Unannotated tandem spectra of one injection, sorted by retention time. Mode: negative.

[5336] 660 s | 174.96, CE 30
{"masses": [146.9613, 118.9663, 174.9561], "heights": [100, 10, 9]}

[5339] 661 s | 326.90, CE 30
{"masses": [146.9386, 102.9485, 190.9284, 147.9403], "heights": [100, 38, 20, 3]}

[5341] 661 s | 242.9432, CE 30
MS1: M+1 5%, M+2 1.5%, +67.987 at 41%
{"masses": [174.9561, 146.9613], "heights": [100, 79]}

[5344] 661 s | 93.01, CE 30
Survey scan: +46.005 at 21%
{"masses": [65.0136, 57.8880], "heights": [100, 39]}

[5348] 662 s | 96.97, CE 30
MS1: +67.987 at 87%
{"masses": [78.9585, 96.9694], "heights": [100, 19]}

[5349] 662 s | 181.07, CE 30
{"masses": [112.9858, 86.9859, 68.9951, 136.9835, 181.0725], "heights": [100, 14, 8, 6, 6]}

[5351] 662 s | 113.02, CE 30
{"masses": [68.9950, 84.9899], "heights": [100, 4]}

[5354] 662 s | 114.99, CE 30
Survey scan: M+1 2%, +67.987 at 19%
{"masses": [68.9950, 69.9982, 97.9306, 89.0141, 92.1091, 104.9553], "heights": [100, 65, 18, 14, 14, 12]}

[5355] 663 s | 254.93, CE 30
{"masses": [186.9416, 78.9585, 210.1859, 187.1343, 113.9980, 173.2135], "heights": [100, 55, 7, 5, 5, 4]}

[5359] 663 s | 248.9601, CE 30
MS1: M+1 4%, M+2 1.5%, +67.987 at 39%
{"masses": [112.9858, 154.9734], "heights": [100, 6]}

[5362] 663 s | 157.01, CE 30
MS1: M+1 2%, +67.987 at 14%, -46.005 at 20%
{"masses": [89.0240, 96.9698], "heights": [100, 3]}

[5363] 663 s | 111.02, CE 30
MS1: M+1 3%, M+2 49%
{"masses": [59.0131, 111.0197, 83.0132, 67.0181], "heights": [100, 53, 7, 5]}

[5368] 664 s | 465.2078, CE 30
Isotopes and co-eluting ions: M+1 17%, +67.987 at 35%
{"masses": [329.2343, 112.9856, 351.2148, 221.1152, 362.3268, 156.1679, 266.9514, 306.1054, 215.0868, 215.9749], "heights": [100, 63, 25, 8, 7, 6, 6, 6, 6, 5]}

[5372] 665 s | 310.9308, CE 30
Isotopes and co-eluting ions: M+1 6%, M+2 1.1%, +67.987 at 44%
{"masses": [174.9561, 146.9613], "heights": [100, 20]}

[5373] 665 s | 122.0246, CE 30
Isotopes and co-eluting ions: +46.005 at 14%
{"masses": [94.9800, 122.0252, 95.0136, 54.0089, 76.9697], "heights": [100, 92, 35, 17, 17]}

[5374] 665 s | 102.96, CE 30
{"masses": [74.9611, 59.0130, 102.9567, 78.0020, 61.9874], "heights": [100, 70, 30, 21, 18]}

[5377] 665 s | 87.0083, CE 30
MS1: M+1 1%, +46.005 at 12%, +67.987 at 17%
{"masses": [87.0081, 59.0130, 56.8996, 80.1848], "heights": [100, 7, 4, 4]}

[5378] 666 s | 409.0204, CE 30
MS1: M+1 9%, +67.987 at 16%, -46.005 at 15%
{"masses": [265.0330, 343.0080, 324.9967, 323.0019, 96.9757, 181.1987, 187.8565, 153.0258, 88.9419, 57.0505], "heights": [100, 54, 34, 21, 20, 17, 13, 13, 13, 13]}

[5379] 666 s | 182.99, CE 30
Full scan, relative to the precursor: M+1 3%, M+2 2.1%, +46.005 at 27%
{"masses": [112.9854, 68.9951, 113.9890], "heights": [100, 26, 3]}

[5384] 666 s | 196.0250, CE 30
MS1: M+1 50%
{"masses": [181.0015, 196.0241, 130.9927, 112.9858, 152.9050, 128.0352, 152.8947, 68.9953, 182.0052, 91.0910, 171.2070], "heights": [100, 47, 44, 33, 10, 9, 6, 6, 6, 5, 5]}

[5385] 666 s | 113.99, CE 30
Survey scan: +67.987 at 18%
{"masses": [68.9950, 84.9904], "heights": [100, 6]}

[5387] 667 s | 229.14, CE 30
{"masses": [112.9855, 211.1340, 167.1442, 182.9885, 132.9917, 68.9948, 212.1372], "heights": [100, 70, 40, 34, 7, 7, 6]}

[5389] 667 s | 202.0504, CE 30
{"masses": [202.0512, 116.9409, 90.9645, 154.9160, 140.0926, 138.1051], "heights": [100, 58, 57, 56, 55, 55]}

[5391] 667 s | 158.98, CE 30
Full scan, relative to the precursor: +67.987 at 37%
{"masses": [130.9834, 102.9883, 131.9849], "heights": [100, 28, 9]}

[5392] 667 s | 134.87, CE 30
{"masses": [96.9693, 65.0138, 50.9512], "heights": [100, 76, 69]}

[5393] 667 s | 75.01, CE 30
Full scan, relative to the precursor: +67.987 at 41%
{"masses": [75.0081, 72.9924, 55.6025, 73.4285], "heights": [100, 6, 2, 1]}

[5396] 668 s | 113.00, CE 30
{"masses": [68.9951, 84.9903], "heights": [100, 5]}

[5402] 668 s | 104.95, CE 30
{"masses": [76.9581, 81.2997, 51.0548], "heights": [100, 75, 72]}

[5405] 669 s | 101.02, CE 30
{"masses": [101.0239, 73.0288, 59.0130, 57.0337, 79.9510, 57.0864], "heights": [100, 73, 30, 26, 17, 16]}

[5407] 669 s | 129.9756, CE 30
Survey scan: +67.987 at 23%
{"masses": [61.9877, 84.9846, 87.0447], "heights": [100, 7, 6]}

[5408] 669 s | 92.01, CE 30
{"masses": [65.0137, 63.0054, 75.0239], "heights": [100, 14, 11]}

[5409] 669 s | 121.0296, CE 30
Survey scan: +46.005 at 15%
{"masses": [121.0293, 94.0293, 53.8380, 70.6771], "heights": [100, 18, 10, 10]}

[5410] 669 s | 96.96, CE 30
{"masses": [78.9585, 96.9599], "heights": [100, 40]}

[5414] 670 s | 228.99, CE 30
{"masses": [112.9857, 182.9888, 211.1335, 167.1443, 68.9950, 92.9277, 132.9808], "heights": [100, 38, 31, 13, 10, 3, 3]}

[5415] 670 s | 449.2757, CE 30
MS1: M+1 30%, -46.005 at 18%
{"masses": [329.2346, 174.9559, 96.9690, 403.9834, 56.8994, 52.0750, 91.0398], "heights": [100, 11, 9, 6, 6, 6, 5]}

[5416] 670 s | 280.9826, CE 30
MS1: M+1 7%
{"masses": [280.9837, 112.9933, 239.1597, 114.9632, 87.1161], "heights": [100, 58, 47, 45, 40]}

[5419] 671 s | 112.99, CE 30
{"masses": [68.9951, 84.9903], "heights": [100, 7]}

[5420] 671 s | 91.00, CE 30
{"masses": [81.8894, 70.0561, 65.9919, 51.0308, 62.9353, 78.0707, 50.9657, 81.8708, 71.1033, 54.0222, 87.9950, 62.9536, 77.0336, 59.8897], "heights": [100, 95, 93, 91, 87, 87, 86, 82, 79, 78, 77, 75, 73, 69]}

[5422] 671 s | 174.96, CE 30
{"masses": [146.9612, 118.9663, 174.9560], "heights": [100, 11, 10]}

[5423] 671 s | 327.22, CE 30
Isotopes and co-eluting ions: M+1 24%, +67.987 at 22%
{"masses": [209.1183, 146.9389, 185.1182, 102.9483, 327.2186, 197.1183, 129.0925, 190.9273, 141.0921, 309.2074, 291.1961, 210.1212, 147.9405, 174.9562], "heights": [100, 79, 41, 33, 28, 27, 18, 16, 10, 10, 9, 5, 4, 4]}

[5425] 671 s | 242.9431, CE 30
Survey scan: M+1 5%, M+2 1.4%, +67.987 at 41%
{"masses": [174.9561, 146.9613], "heights": [100, 76]}

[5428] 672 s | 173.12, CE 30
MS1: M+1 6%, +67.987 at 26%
{"masses": [173.1181, 127.1129, 116.9472, 128.9477, 104.9536, 100.9522, 144.9426, 154.9478, 115.9211, 116.9285, 99.9262, 111.0818, 100.0502], "heights": [100, 75, 22, 18, 16, 15, 14, 6, 4, 3, 3, 3, 3]}

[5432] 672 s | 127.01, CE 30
{"masses": [82.9889, 98.9842, 94.0493], "heights": [100, 5, 4]}

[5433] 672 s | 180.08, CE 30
{"masses": [112.9857, 180.0790, 86.9859, 151.0764, 68.9951, 136.9836, 59.0131, 71.0133, 89.0240], "heights": [100, 29, 12, 7, 7, 6, 5, 5, 4]}

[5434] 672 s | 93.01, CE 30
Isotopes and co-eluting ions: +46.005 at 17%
{"masses": [65.0139], "heights": [100]}

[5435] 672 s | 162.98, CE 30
{"masses": [118.9927, 162.9817, 94.9945], "heights": [100, 4, 3]}

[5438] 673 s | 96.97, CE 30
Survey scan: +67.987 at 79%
{"masses": [78.9585, 96.9694], "heights": [100, 21]}

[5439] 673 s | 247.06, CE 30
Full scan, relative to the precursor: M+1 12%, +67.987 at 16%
{"masses": [179.0715, 180.0742, 151.0759], "heights": [100, 5, 3]}

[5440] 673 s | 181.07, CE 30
{"masses": [112.9858, 86.9859, 68.9951, 136.9834, 181.0732], "heights": [100, 11, 7, 6, 5]}

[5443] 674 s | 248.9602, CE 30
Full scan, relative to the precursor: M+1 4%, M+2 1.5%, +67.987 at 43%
{"masses": [112.9858, 154.9733, 180.0753], "heights": [100, 6, 3]}

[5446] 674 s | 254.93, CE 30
{"masses": [186.9414, 78.9585, 112.9858, 102.0349], "heights": [100, 43, 9, 5]}

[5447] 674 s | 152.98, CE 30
{"masses": [108.9886, 112.9858, 152.9784, 64.9980, 109.0296, 64.9447], "heights": [100, 24, 22, 10, 9, 5]}

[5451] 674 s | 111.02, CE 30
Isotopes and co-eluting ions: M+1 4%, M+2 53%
{"masses": [59.0131, 111.0197, 65.0009, 67.0183, 80.9841, 52.0678, 105.9711, 68.0246], "heights": [100, 42, 8, 5, 4, 4, 4, 4]}

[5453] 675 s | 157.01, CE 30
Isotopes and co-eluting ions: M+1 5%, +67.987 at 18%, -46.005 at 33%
{"masses": [89.0239, 96.9698], "heights": [100, 4]}

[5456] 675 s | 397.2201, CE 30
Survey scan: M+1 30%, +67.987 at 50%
{"masses": [329.2341, 223.0953, 351.2147, 330.2356, 193.0844, 146.9233, 221.1178, 315.1948, 92.1096, 311.2216, 274.2364], "heights": [100, 28, 21, 13, 7, 5, 4, 4, 4, 4, 3]}

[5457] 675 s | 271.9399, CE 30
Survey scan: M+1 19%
{"masses": [151.0037, 78.9585, 111.0197, 119.0501, 143.9824, 66.0155], "heights": [100, 97, 41, 29, 25, 23]}

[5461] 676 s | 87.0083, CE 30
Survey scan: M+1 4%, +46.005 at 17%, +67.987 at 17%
{"masses": [87.0082, 59.0132, 59.6601, 70.0363, 51.5596, 50.1707, 50.7428], "heights": [100, 9, 4, 4, 4, 4, 4]}

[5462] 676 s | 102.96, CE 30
{"masses": [74.9611, 59.0130, 102.9564, 57.0336], "heights": [100, 66, 18, 18]}

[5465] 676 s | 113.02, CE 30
{"masses": [68.9951, 84.9903], "heights": [100, 5]}

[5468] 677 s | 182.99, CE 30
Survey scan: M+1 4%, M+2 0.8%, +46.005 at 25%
{"masses": [112.9854, 68.9951, 113.9892], "heights": [100, 27, 3]}

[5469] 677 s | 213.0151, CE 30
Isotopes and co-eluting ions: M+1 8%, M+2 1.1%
{"masses": [197.9917, 213.0149, 198.9948], "heights": [100, 56, 6]}

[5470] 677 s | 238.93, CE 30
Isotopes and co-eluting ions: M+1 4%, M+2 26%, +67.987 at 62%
{"masses": [102.9566, 223.0288, 158.9253, 112.9858, 78.9583], "heights": [100, 18, 17, 10, 5]}

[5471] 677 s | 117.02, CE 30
{"masses": [99.9255, 73.0288, 117.0200, 100.9257, 50.9380], "heights": [100, 99, 17, 9, 6]}

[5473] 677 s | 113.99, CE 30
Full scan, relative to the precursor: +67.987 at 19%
{"masses": [68.9950, 84.9904], "heights": [100, 6]}

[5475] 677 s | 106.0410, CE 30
{"masses": [106.0410, 97.9536, 82.7267], "heights": [100, 19, 19]}

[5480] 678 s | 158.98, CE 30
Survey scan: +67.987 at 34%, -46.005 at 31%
{"masses": [130.9834, 102.9885, 131.9848], "heights": [100, 33, 10]}

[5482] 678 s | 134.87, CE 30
{"masses": [134.8652, 134.0475, 135.0199, 135.0512, 134.0262], "heights": [100, 21, 3, 2, 2]}

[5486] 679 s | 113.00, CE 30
{"masses": [68.9951, 84.9904], "heights": [100, 6]}

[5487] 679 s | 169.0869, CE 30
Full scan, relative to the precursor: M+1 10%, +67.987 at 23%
{"masses": [125.0970, 71.0496, 169.0869, 126.1006], "heights": [100, 15, 12, 8]}

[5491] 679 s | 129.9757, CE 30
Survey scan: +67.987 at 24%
{"masses": [61.9877, 102.9885], "heights": [100, 3]}

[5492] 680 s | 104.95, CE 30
{"masses": [92.1103, 66.6974, 69.6068, 59.1757], "heights": [100, 38, 35, 34]}

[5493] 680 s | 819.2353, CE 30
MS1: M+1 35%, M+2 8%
{"masses": [175.0404, 160.0171, 193.0511, 196.8311, 161.0232], "heights": [100, 16, 13, 3, 3]}

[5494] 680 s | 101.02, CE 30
{"masses": [73.0288, 61.9876, 59.0130, 54.0055], "heights": [100, 36, 26, 22]}

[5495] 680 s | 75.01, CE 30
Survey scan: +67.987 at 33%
{"masses": [75.0082, 72.9925], "heights": [100, 3]}

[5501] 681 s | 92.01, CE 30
{"masses": [65.0137, 63.0050, 62.4868, 80.1341], "heights": [100, 22, 19, 18]}

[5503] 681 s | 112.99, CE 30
{"masses": [68.9951, 84.9904], "heights": [100, 5]}

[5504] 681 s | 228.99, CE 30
{"masses": [112.9857, 182.9888, 68.9951, 211.1341], "heights": [100, 39, 13, 8]}

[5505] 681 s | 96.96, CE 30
{"masses": [78.9585, 96.9599], "heights": [100, 38]}

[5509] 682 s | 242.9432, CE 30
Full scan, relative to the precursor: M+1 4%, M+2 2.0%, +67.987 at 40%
{"masses": [174.9561, 146.9613], "heights": [100, 78]}

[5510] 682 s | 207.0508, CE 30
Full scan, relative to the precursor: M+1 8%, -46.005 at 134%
{"masses": [161.0453, 73.0289, 59.0130, 101.0241, 71.0131, 131.0350, 162.9534, 85.0286, 133.0505], "heights": [100, 39, 19, 13, 5, 5, 4, 4, 3]}

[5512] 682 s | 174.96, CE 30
{"masses": [146.9613, 118.9664, 174.9561], "heights": [100, 12, 9]}

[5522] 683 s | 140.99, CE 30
{"masses": [72.9924, 52.8973], "heights": [100, 15]}

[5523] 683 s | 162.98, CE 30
{"masses": [118.9927, 94.9949], "heights": [100, 3]}

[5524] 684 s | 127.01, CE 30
{"masses": [82.9887, 59.0132], "heights": [100, 7]}

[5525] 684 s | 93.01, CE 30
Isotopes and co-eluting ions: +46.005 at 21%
{"masses": [65.0138], "heights": [100]}

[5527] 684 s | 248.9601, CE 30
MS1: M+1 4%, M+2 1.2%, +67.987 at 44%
{"masses": [112.9858, 154.9734], "heights": [100, 5]}

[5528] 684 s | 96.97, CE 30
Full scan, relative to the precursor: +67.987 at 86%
{"masses": [78.9585, 96.9694], "heights": [100, 19]}

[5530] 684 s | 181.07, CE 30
{"masses": [112.9854, 86.9859, 68.9951, 181.0723, 136.9834], "heights": [100, 12, 7, 7, 5]}

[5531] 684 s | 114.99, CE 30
{"masses": [68.9951, 69.9982, 102.9880, 71.0496], "heights": [100, 49, 13, 10]}

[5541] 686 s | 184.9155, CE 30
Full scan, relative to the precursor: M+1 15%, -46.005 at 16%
{"masses": [59.0131, 125.0974, 118.9426, 158.9334, 98.0539], "heights": [100, 46, 8, 8, 6]}

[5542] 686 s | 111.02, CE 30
{"masses": [59.0131, 111.0199, 68.0245, 65.9223], "heights": [100, 46, 7, 4]}

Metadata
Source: Zea mays
Mass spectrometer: Thermo Q Exactive Orbitrap
Treatment: control temperature (normal day / normal night)
Method: negative mode
Material: Maize kernel
Time: 16 days after pollination
Sample: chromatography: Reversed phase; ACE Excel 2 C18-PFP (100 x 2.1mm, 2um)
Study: 2014 Biotron Experiment Metabolites
